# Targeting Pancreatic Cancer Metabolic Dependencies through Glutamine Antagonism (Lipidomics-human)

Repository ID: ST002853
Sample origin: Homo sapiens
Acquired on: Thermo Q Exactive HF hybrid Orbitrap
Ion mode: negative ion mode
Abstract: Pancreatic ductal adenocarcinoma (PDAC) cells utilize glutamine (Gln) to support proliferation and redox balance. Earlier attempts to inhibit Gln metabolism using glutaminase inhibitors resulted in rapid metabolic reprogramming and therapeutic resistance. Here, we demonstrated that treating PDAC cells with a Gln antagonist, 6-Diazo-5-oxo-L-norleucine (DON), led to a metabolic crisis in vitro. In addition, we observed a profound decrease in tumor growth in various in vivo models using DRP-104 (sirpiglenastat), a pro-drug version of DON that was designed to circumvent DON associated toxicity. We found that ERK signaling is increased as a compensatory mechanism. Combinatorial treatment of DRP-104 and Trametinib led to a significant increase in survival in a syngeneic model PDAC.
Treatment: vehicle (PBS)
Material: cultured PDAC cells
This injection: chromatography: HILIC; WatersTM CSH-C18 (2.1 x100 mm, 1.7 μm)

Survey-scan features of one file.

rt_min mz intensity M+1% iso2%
24.79 121.5119 5.5e4 - -
24.79 389.8692 5.0e4 - -
24.79 118.9406 5.0e4 - -
24.79 486.1765 4.8e4 - -
24.79 416.8399 4.4e4 - -
24.79 156.9072 4.1e4 - -
24.79 77.7676 3.9e4 - -
24.79 77.7842 3.8e4 - -
24.79 154.9455 3.6e4 - -
24.79 167.9593 3.6e4 - -
24.79 458.8569 3.4e4 - -
24.79 77.7942 2.9e4 - -
24.79 196.8657 2.9e4 - -
24.79 290.8689 2.3e4 - -
24.79 216.0524 2.1e4 - -
24.79 77.7035 2.0e4 - -
24.79 220.2168 2.0e4 - -
24.79 88.0390 2.0e4 - -
24.82 417.8536 1.1e5 - -
24.82 77.7380 1.0e5 - -
24.82 283.9054 8.3e4 - -
24.82 470.8351 7.9e4 - -
24.82 579.8079 6.6e4 - -
24.82 141.0072 6.0e4 - -
24.82 185.9751 5.7e4 - -
24.82 162.4667 5.0e4 - -
24.82 77.7772 4.9e4 - -
24.82 523.8178 4.8e4 - -
24.82 296.9178 4.3e4 - -
24.82 121.4332 3.9e4 - -
24.82 130.0858 3.9e4 - -
24.82 335.3965 3.5e4 - -
24.82 101.9793 3.4e4 - -
24.82 77.8055 2.6e4 - -
24.82 77.7884 2.6e4 - -
24.82 80.9639 2.1e4 - -
24.82 77.7546 2.0e4 - -
24.82 122.6434 2.0e4 - -
24.84 485.9966 9.8e4 - -
24.84 77.7823 9.6e4 - -
24.84 418.8642 9.2e4 - -
24.84 250.9195 9.1e4 - -
24.84 295.4041 6.9e4 - -
24.84 101.0029 6.8e4 - -
24.84 484.8488 6.3e4 - -
24.84 140.9465 6.3e4 - -
24.84 77.7594 5.0e4 - -
24.84 292.3961 4.9e4 - -
24.84 220.9497 4.9e4 - -
24.84 77.7260 4.8e4 - -
24.84 222.8982 4.3e4 - -
24.84 345.3780 3.8e4 - -
24.84 652.7862 3.8e4 - -
24.84 378.8848 3.6e4 - -
24.84 378.8721 3.6e4 - -
24.84 77.7654 3.6e4 - -
24.84 606.7779 3.5e4 - -
24.84 255.9002 3.2e4 55 -
24.84 158.9328 2.9e4 - -
24.84 77.7517 2.9e4 - -
24.84 440.6937 2.8e4 94 -
24.84 121.4705 2.6e4 - -
24.84 326.8655 2.5e4 - -
24.84 77.7147 2.5e4 - -
24.84 365.3739 2.5e4 - -
24.84 112.0502 2.4e4 - -
24.84 161.9513 2.4e4 - -
24.84 347.7684 2.3e4 - -
24.84 732.0880 2.1e4 - -
24.86 348.3856 1.1e5 54 -
24.86 400.7239 1.1e5 - -
24.86 356.8834 8.1e4 35 -
24.86 559.8122 8.0e4 - -
24.86 124.9703 7.3e4 - -
24.86 266.9280 6.8e4 - -
24.86 166.9175 5.1e4 - -
24.86 77.7767 4.4e4 - -
24.86 121.5324 4.3e4 - -
24.86 286.8729 4.2e4 - -
24.86 239.9287 4.1e4 - -
24.86 150.9612 4.0e4 - -
24.86 376.8802 3.9e4 - -
24.86 350.8687 3.7e4 - -
24.86 121.4340 3.6e4 - -
24.86 260.9424 3.3e4 - -
24.86 121.4740 2.9e4 - -
24.86 609.7855 2.9e4 - -
24.86 629.7812 2.6e4 - -
24.86 84.9894 2.4e4 - -
24.86 84.0077 2.4e4 - -
24.86 410.3663 2.3e4 - -
24.86 121.5161 2.3e4 - -
24.86 134.9841 2.3e4 - -
24.86 86.9619 2.2e4 - -
24.86 121.5060 2.0e4 - -
24.86 121.5888 2.0e4 - -
24.86 93.4721 1.9e4 - -
24.86 162.5061 1.9e4 - -
24.88 401.3676 1.0e5 - -
24.88 500.8130 9.8e4 - -
24.88 77.7827 9.6e4 - -
24.88 270.9274 9.4e4 - -
24.88 190.9424 8.6e4 - -
24.88 450.8395 8.5e4 - -
24.88 121.5442 8.2e4 - -
24.88 121.4553 8.1e4 - -
24.88 246.9411 6.4e4 - -
24.88 77.7604 6.4e4 - -
24.88 485.8221 4.7e4 - -
24.88 163.4533 4.5e4 - -
24.88 77.7265 4.1e4 - -
24.88 387.8770 3.9e4 - -
24.88 233.1539 3.6e4 - -
24.88 228.1117 3.5e4 - -
24.88 738.7540 3.5e4 - -
24.88 225.9677 3.3e4 - -
24.88 77.7459 3.1e4 - -
24.88 220.2193 3.0e4 - -
24.88 77.7933 2.7e4 - -
24.88 402.8814 2.6e4 - -
24.88 76.9812 2.6e4 - -
24.88 77.7645 2.6e4 - -
24.88 93.4737 2.6e4 - -
24.88 484.8355 2.5e4 - -
24.88 77.7865 2.2e4 - -
24.88 306.8960 2.2e4 - -
24.88 160.9640 2.1e4 - -
24.88 121.9389 2.0e4 - -
24.88 216.0010 2.0e4 - -
24.90 352.8927 1.1e5 - -
24.90 401.0140 8.8e4 - -
24.90 453.8488 8.2e4 - -
24.90 121.5011 7.7e4 - -
24.90 354.8912 4.7e4 - -
24.90 114.9349 4.4e4 - -
24.90 930.6863 4.0e4 - -
24.90 362.8900 3.7e4 - -
24.90 229.7547 3.7e4 - -
24.90 524.8291 3.7e4 - -
24.90 331.8865 3.7e4 - -
24.90 121.5339 3.7e4 - -
24.90 140.9157 3.5e4 - -
24.90 82.9723 3.2e4 - -
24.90 384.8674 3.2e4 - -
24.90 398.3593 2.8e4 - -
24.90 157.1227 2.8e4 - -
24.90 121.4864 2.5e4 - -
24.90 77.7540 2.5e4 - -
24.90 121.4727 2.3e4 - -
24.90 93.4745 2.3e4 - -
24.90 304.9003 1.9e4 - -
24.92 121.4757 1.1e5 - -
24.92 336.8873 1.0e5 - -
24.92 312.9006 9.0e4 - -
24.92 77.7827 9.0e4 - -
24.92 302.8987 8.5e4 - -
24.92 718.7575 7.7e4 - -
24.92 665.7754 6.1e4 - -
24.92 685.7712 6.1e4 - -
24.92 526.8260 5.8e4 - -
24.92 77.7364 5.5e4 - -
24.92 556.8032 5.1e4 - -
24.92 242.9440 5.0e4 - -
24.92 486.1705 4.9e4 - -
24.92 121.5102 4.8e4 - -
24.92 94.9961 4.8e4 - -
24.92 771.7402 4.3e4 - -
24.92 162.9830 3.8e4 - -
24.92 112.9842 3.7e4 - -
24.92 306.9216 3.7e4 - -
24.92 162.9338 3.6e4 - -
24.92 178.9328 3.5e4 - -
24.92 495.8329 3.4e4 - -
24.92 323.8975 3.1e4 - -
24.92 287.9222 3.1e4 - -
24.92 121.5141 2.9e4 - -
24.92 158.9332 2.9e4 - -
24.92 124.0001 2.5e4 - -
24.92 77.7447 2.4e4 - -
24.92 224.8970 2.3e4 - -
24.92 568.8103 2.3e4 - -
24.92 215.9986 2.1e4 - -
24.92 80.0234 2.1e4 - -
24.92 370.8620 2.0e4 - -
24.92 292.8963 2.0e4 - -
24.92 451.3409 2.0e4 - -
24.92 288.9191 1.9e4 - -
24.92 160.9347 1.9e4 - -
24.94 77.7829 8.8e4 - -
24.94 335.0031 7.9e4 - -
24.94 294.9917 7.1e4 - -
24.94 401.0075 4.6e4 - -
24.94 100.0001 3.9e4 - -
24.94 224.9055 3.0e4 - -
24.94 288.8702 3.0e4 - -
24.94 141.9649 3.0e4 - -
24.94 306.9202 2.9e4 - -
24.94 77.7662 2.9e4 - -
24.94 236.9272 2.8e4 - -
24.94 91.0363 2.8e4 - -
24.94 77.7153 2.2e4 - -
24.94 220.1779 2.0e4 - -
24.96 576.7996 4.6e4 - -
24.96 156.9071 4.4e4 - -
24.96 154.9463 3.6e4 - -
24.96 163.0337 3.3e4 - -
24.96 240.9488 2.8e4 - -
24.96 93.0175 2.7e4 - -
24.96 264.8979 2.5e4 - -
24.96 207.0026 2.1e4 - -
24.98 503.8223 6.4e4 - -
24.98 220.9011 5.2e4 - -
24.98 632.7902 4.5e4 - -
24.98 462.8474 3.5e4 - -
24.98 157.1218 3.4e4 - -
24.98 332.8999 3.2e4 - -
24.98 156.9782 3.1e4 - -
24.98 194.8675 2.3e4 - -
24.98 263.9101 2.1e4 - -
24.98 98.0233 1.9e4 - -
25.00 288.8855 9.0e4 - -
25.00 121.5005 8.6e4 - -
25.00 77.7382 5.5e4 - -
25.00 114.9361 4.9e4 - -
25.00 248.9262 4.4e4 - -
25.00 162.9843 2.8e4 - -
25.00 326.8656 2.5e4 - -
25.00 296.8814 2.0e4 - -
25.00 844.7170 1.9e4 - -
25.00 326.9136 1.9e4 - -
25.00 77.7945 1.9e4 - -
25.02 579.8102 4.9e4 - -
25.02 310.8767 3.6e4 - -
25.02 169.0968 2.4e4 - -
25.02 130.9623 2.3e4 - -
25.02 791.7357 1.9e4 - -
25.04 77.7495 7.3e4 - -
25.04 77.7505 3.0e4 - -
25.04 119.9418 2.6e4 - -
25.04 601.7978 2.0e4 - -
25.07 94.9625 7.8e4 - -
25.07 121.5247 6.8e4 - -
25.07 121.4794 6.1e4 - -
25.07 121.4580 3.6e4 - -
25.07 121.5457 3.5e4 - -
25.07 141.9654 3.0e4 - -
25.07 137.9524 1.9e4 - -
25.09 121.5022 4.6e4 - -
25.09 77.7727 4.5e4 - -
25.09 121.4812 3.4e4 - -
25.09 77.7739 2.8e4 - -
25.09 77.7388 2.7e4 - -
25.09 121.4583 2.6e4 - -
25.11 121.5242 6.1e4 - -
25.11 121.4818 3.9e4 - -
25.11 77.7511 3.3e4 - -
25.11 91.0051 2.8e4 - -
25.11 112.0504 2.5e4 - -
25.11 662.7666 2.0e4 - -
25.13 90.9544 8.0e4 - -
25.15 548.8154 2.1e4 - -
25.15 121.5040 2.0e4 - -
25.17 447.8311 2.0e4 - -
25.19 107.9328 7.0e4 - -
25.19 90.9853 5.4e4 - -
25.19 146.9645 5.4e4 - -
25.19 164.9379 2.4e4 - -
25.22 114.9364 9.2e4 - -
25.22 77.7483 2.5e4 - -
25.24 146.9648 8.4e4 - -
25.24 353.8750 2.0e4 - -
25.24 333.8788 1.9e4 - -
25.24 520.8084 1.9e4 - -
25.24 406.8569 1.9e4 - -
25.26 300.8932 2.6e4 28 -
25.29 194.9051 1.1e5 - -
25.29 94.9631 8.1e4 - -
25.29 308.8817 4.2e4 - -
25.29 341.8672 3.5e4 - -
25.29 414.8449 2.5e4 - -
25.29 77.7733 2.0e4 - -
25.29 76.9809 1.9e4 - -
25.31 361.8633 3.4e4 - -
25.31 247.9111 3.0e4 19 -
25.31 256.8895 2.6e4 - -
25.31 121.5242 2.3e4 - -
25.31 114.9351 2.2e4 - -
25.33 172.9571 6.8e4 - -
25.33 112.9843 2.0e4 - -
25.35 91.0049 2.4e4 - -
25.35 77.7719 1.9e4 - -
25.38 90.9544 8.1e4 - -
25.40 114.9365 1.1e5 - -
25.40 350.8686 2.3e4 - -
25.42 164.9384 5.2e4 - -
25.42 244.9049 4.6e4 - -
25.42 410.8232 2.0e4 - -
25.45 148.9606 6.0e4 10 -
25.45 125.8986 3.3e4 - -
25.45 278.8803 3.0e4 - -
25.45 121.5223 2.2e4 - -
25.45 188.9537 2.0e4 - -
25.45 154.9467 2.0e4 - -
25.49 90.9859 8.6e4 - -
25.49 178.9330 3.7e4 - -
25.49 125.8987 3.4e4 - -
25.49 344.8518 2.5e4 - -
25.54 204.9124 1.1e5 - -
25.54 260.8787 5.8e4 - -
25.54 326.8504 2.7e4 - -
25.54 360.8257 2.3e4 - -
25.56 166.0534 1.1e5 - -
25.56 169.0969 2.2e4 - -
25.59 442.7702 1.9e4 - -
25.61 90.9543 7.6e4 - -
25.61 91.0049 2.3e4 - -
25.63 118.9325 3.3e4 - -
25.63 178.9333 3.0e4 - -
25.63 342.8240 2.8e4 - -
25.63 169.0976 2.4e4 - -
25.63 77.7721 2.0e4 - -
25.63 121.5013 1.9e4 - -
25.66 121.5231 2.5e4 - -
25.66 320.8329 2.4e4 - -
25.69 72.9800 3.7e4 - -
25.71 95.9677 3.5e4 - -
25.71 172.8758 2.2e4 - -
25.71 236.7960 1.9e4 - -
25.73 116.9361 4.3e4 - -
25.76 116.9807 8.4e4 - -
25.76 90.9855 8.2e4 - -
25.76 72.9796 5.6e4 - -
25.76 94.9959 5.4e4 - -
25.76 96.0011 4.2e4 - -
25.76 174.9140 4.0e4 - -
25.76 91.0363 2.7e4 - -
25.76 77.7495 2.2e4 - -
25.76 158.9357 2.2e4 - -
25.76 76.9809 2.1e4 - -
25.76 95.0081 2.0e4 - -
25.76 154.9486 1.9e4 - -
25.78 238.8841 3.9e4 - -
25.78 236.9252 3.0e4 - -
25.78 77.7722 2.6e4 - -
25.78 162.9458 2.1e4 - -
25.78 156.9502 2.0e4 - -
25.80 222.8842 7.1e4 - -
25.80 182.9304 5.3e4 - -
25.80 121.4790 3.2e4 - -
25.80 376.7698 2.9e4 - -
25.80 118.0076 2.8e4 - -
25.80 77.7489 2.7e4 - -
25.80 212.9047 2.6e4 - -
25.80 121.5220 2.5e4 - -
25.80 77.7721 2.3e4 - -
25.83 374.7719 9.9e4 - -
25.83 336.8163 4.5e4 - -
25.83 158.9361 2.5e4 - -
25.83 121.5011 2.4e4 - -
25.83 134.9151 2.3e4 - -
25.83 156.9512 2.0e4 - -
25.83 338.8047 1.9e4 - -
25.85 358.7982 7.0e4 - -
25.85 294.8244 6.2e4 - -
25.85 392.7734 3.8e4 - -
25.85 194.9068 3.2e4 - -
25.85 121.4791 3.2e4 - -
25.85 430.7378 3.2e4 - -
25.85 134.9144 2.5e4 - -
25.85 93.0174 2.0e4 - -
25.85 157.1225 2.0e4 - -
25.87 97.9824 1.1e5 - -
25.87 336.8075 7.4e4 - -
25.87 294.8502 2.5e4 - -
25.87 496.7093 1.9e4 - -
25.89 114.9364 8.4e4 - -
25.89 90.9544 8.2e4 - -
25.89 156.9121 6.7e4 - -
25.89 256.8598 4.5e4 - -
25.89 91.0049 2.7e4 - -
25.89 96.9874 2.5e4 - -
25.89 162.9469 2.2e4 - -
25.89 77.7506 2.1e4 - -
25.89 94.9749 2.1e4 - -
25.89 210.8807 2.1e4 - -
25.89 77.7722 1.9e4 - -
25.89 121.5029 1.9e4 - -
25.92 94.9626 7.8e4 - -
25.92 116.9813 6.6e4 - -
25.92 174.9145 4.3e4 - -
25.92 121.5233 3.1e4 - -
25.92 121.4798 2.4e4 - -
25.94 116.9358 7.6e4 - -
25.94 236.9275 2.3e4 - -
25.96 72.9574 6.1e4 - -
25.96 72.9799 4.6e4 - -
25.96 95.9677 3.4e4 - -
25.96 96.0016 3.3e4 - -
25.96 414.7642 3.0e4 - -
25.96 121.4812 2.8e4 - -
